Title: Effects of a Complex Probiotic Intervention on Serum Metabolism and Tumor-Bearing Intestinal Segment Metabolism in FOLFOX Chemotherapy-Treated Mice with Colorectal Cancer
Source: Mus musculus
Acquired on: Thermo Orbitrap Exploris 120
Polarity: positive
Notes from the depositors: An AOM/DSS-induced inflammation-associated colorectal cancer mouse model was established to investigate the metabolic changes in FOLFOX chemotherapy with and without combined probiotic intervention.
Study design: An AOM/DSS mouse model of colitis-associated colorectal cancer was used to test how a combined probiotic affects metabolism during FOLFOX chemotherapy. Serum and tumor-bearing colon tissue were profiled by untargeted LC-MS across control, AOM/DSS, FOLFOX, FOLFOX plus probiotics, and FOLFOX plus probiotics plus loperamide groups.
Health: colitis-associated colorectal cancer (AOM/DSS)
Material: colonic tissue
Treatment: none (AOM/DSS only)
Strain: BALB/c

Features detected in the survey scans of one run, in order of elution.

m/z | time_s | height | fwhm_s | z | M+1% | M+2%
533.325 | 80 | 1.2e6 | 5 | 1 | 35 | -
554.287 | 80 | 3.7e5 | 5 | 1 | 31 | -
538.281 | 80 | 3.0e5 | 5 | 1 | 32 | -
241.129 | 80 | 2.8e5 | 7 | - | - | -
554.255 | 80 | 2.8e5 | 5 | 1 | 29 | -
516.298 | 80 | 2.2e5 | 4 | 1 | 39 | -
480.277 | 80 | 2.0e5 | 5 | - | - | -
805.552 | 80 | 1.7e5 | 21 | - | - | -
488.373 | 80 | 1.3e5 | 5 | - | - | -
848.556 | 80 | 1.2e5 | 21 | - | - | -
498.288 | 80 | 1.2e5 | 4 | - | - | -
235.013 | 80 | 1.1e5 | 11 | - | - | -
377.230 | 80 | 1.0e5 | 3 | - | - | -
552.365 | 81 | 1.5e5 | 7 | - | - | -
258.144 | 81 | 6.6e5 | 10 | 1 | 13 | -
530.287 | 81 | 6.3e5 | 5 | 1 | 27 | -
343.295 | 81 | 3.9e5 | 5 | 1 | 26 | -
341.243 | 81 | 2.5e5 | 5 | - | - | -
552.269 | 81 | 1.4e5 | 5 | - | - | -
502.389 | 81 | 1.3e5 | 8 | - | - | -
480.404 | 82 | 1.3e6 | 6 | 1 | 32 | -
296.100 | 82 | 2.5e5 | 9 | - | - | -
280.126 | 82 | 1.7e5 | 11 | - | - | -
184.144 | 82 | 1.0e5 | 11 | - | - | -
476.373 | 83 | 1.8e6 | 5 | 1 | 32 | -
137.040 | 83 | 1.0e6 | 7 | - | - | -
74.098 | 83 | 2.7e5 | 3 | - | - | -
297.126 | 83 | 2.3e5 | 5 | - | - | -
330.111 | 83 | 2.2e5 | 5 | - | - | -
464.373 | 83 | 1.4e5 | 5 | - | - | -
170.092 | 83 | 1.3e5 | 32 | - | - | -
341.072 | 83 | 1.1e5 | 3 | - | - | -
478.389 | 83 | 5.3e5 | 6 | 1 | 36 | -
162.059 | 83 | 1.3e5 | 3 | - | - | -
472.342 | 84 | 9.7e5 | 5 | 1 | 31 | -
440.373 | 84 | 4.9e5 | 8 | 1 | 27 | -
337.085 | 84 | 1.3e5 | 4 | - | - | -
508.303 | 84 | 1.3e5 | 5 | - | - | -
257.124 | 85 | 2.0e5 | 7 | - | - | -
249.084 | 85 | 1.2e5 | 19 | - | - | -
